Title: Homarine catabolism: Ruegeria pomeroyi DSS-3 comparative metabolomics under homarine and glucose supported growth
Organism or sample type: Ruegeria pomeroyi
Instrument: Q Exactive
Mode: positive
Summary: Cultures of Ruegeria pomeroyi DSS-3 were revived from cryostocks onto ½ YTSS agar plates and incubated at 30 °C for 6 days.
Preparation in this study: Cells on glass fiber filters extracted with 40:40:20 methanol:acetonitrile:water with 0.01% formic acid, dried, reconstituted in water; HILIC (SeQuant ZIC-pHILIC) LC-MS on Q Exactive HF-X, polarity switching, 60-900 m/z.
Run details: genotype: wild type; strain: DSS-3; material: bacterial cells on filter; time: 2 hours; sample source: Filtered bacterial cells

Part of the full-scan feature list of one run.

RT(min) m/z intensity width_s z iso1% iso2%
24.20 143.1068 2.0e4 51 - - -
24.20 89.0797 1.8e4 7 - - -
24.20 173.0171 1.6e4 11 - - -
24.20 234.1338 1.6e4 5 - - -
24.20 131.0452 1.6e4 6 - - -
24.22 111.0395 6.3e4 56 - - -
24.22 219.9829 2.8e4 42 - - -
24.22 250.9943 2.3e4 116 - - -
24.22 256.9760 2.2e4 20 - - -
24.22 126.0552 1.9e4 10 - - -
24.23 198.0011 7.1e4 135 - - -
24.23 281.9210 3.1e4 56 - - -
24.23 171.1380 1.8e4 31 - - -
24.23 284.8669 1.7e4 10 - - -
24.23 115.0699 1.6e4 14 - - -
24.23 134.0715 1.5e4 5 - - -
24.25 244.1909 2.6e4 22 - - -
24.25 139.0503 2.2e4 39 - - -
24.25 172.0969 2.0e4 19 - - -
24.25 252.1441 2.0e4 23 - - -
24.25 154.9478 2.0e4 20 - - -
24.25 239.9643 1.9e4 29 - - -
24.25 157.0860 1.8e4 52 - - -
24.26 70.0407 2.8e4 13 - - -
24.26 113.0350 2.3e4 10 - - -
24.26 197.1035 2.1e4 6 - - -
24.26 144.1020 2.0e4 37 - - -
24.28 185.1174 2.1e4 23 - - -
24.28 178.1085 2.0e4 6 - - -
24.28 109.0652 1.9e4 7 - - -
24.28 149.0598 1.9e4 47 - - -
24.28 199.9495 1.9e4 13 - - -
24.28 158.1290 1.7e4 14 - - -
24.30 462.1468 2.9e4 36 - - -
24.30 97.0653 2.8e4 16 - - -
24.30 183.0878 2.6e4 57 - - -
24.30 196.1193 2.0e4 9 - - -
24.30 155.0565 1.7e4 17 - - -
24.31 77.0394 4.7e4 20 - - -
24.31 219.9709 2.0e4 30 - - -
24.31 215.0277 1.6e4 18 - - -
24.33 171.9595 8.9e4 121 - - -
24.33 134.0126 5.0e4 58 - - -
24.33 195.0654 3.3e4 48 - - -
24.33 102.0135 2.9e4 48 - - -
24.33 172.1082 2.6e4 22 - - -
24.33 123.0919 2.3e4 27 - - -
24.33 172.1162 2.2e4 43 - - -
24.33 225.2074 2.1e4 12 - - -
24.33 97.0514 1.8e4 4 - - -
24.33 165.0709 1.7e4 8 - - -
24.33 101.1077 1.6e4 8 - - -
24.34 126.0664 1.5e5 60 - - -
24.34 140.0213 7.3e4 146 - - -
24.34 233.9678 5.0e4 109 - - -
24.34 171.1381 2.2e4 7 - - -
24.34 193.1336 1.8e4 16 - - -
24.34 343.8952 1.6e4 8 - - -
24.36 124.0414 5.4e4 29 - - -
24.36 185.1035 1.9e4 10 - - -
24.36 188.1282 1.8e4 15 - - -
24.36 261.1209 1.7e4 12 - - -
24.36 92.0375 1.6e4 10 - - -
24.38 86.0845 1.6e5 22 - - -
24.38 102.1282 2.2e4 5 - - -
24.38 308.8858 1.8e4 9 - - -
24.38 131.9744 1.5e4 7 - - -
24.39 161.0502 1.8e5 132 - - -
24.39 82.0270 3.4e4 33 - - -
24.39 92.0712 2.5e4 22 - - -
24.39 294.9726 1.8e4 13 - - -
24.39 112.0397 1.8e4 26 - - -
24.41 86.0736 2.3e4 19 - - -
24.41 128.1072 1.9e4 26 - - -
24.41 99.0670 1.7e4 26 - - -
24.42 152.1183 2.4e4 30 - - -
24.42 157.1224 2.3e4 16 - - -
24.42 135.0667 2.2e4 30 - - -
24.42 149.0560 2.0e4 23 - - -
24.42 213.0774 1.8e4 16 - - -
24.44 182.0776 9.2e4 75 - - -
24.44 136.9499 8.0e4 10 - - -
24.44 72.0451 6.6e4 42 - - -
24.44 211.9521 4.0e4 43 - - -
24.44 114.1029 2.5e4 16 - - -
24.44 195.0879 2.5e4 11 - - -
24.44 113.0349 2.3e4 13 - - -
24.44 219.9295 2.1e4 19 - - -
24.44 419.9154 2.1e4 6 - - -
24.44 153.0660 1.9e4 21 - - -
24.44 122.0450 1.8e4 14 - - -
24.44 95.0401 1.6e4 9 - - -
24.44 134.0714 1.6e4 9 - - -
24.45 143.0485 3.6e4 35 - - -
24.45 155.0564 2.1e4 8 - - -
24.45 159.0766 2.0e4 24 - - -
24.47 104.9082 2.6e4 41 - - -
24.47 113.0601 2.4e4 55 - - -
24.47 263.9106 2.4e4 41 - - -
24.47 145.9344 2.2e4 8 - - -
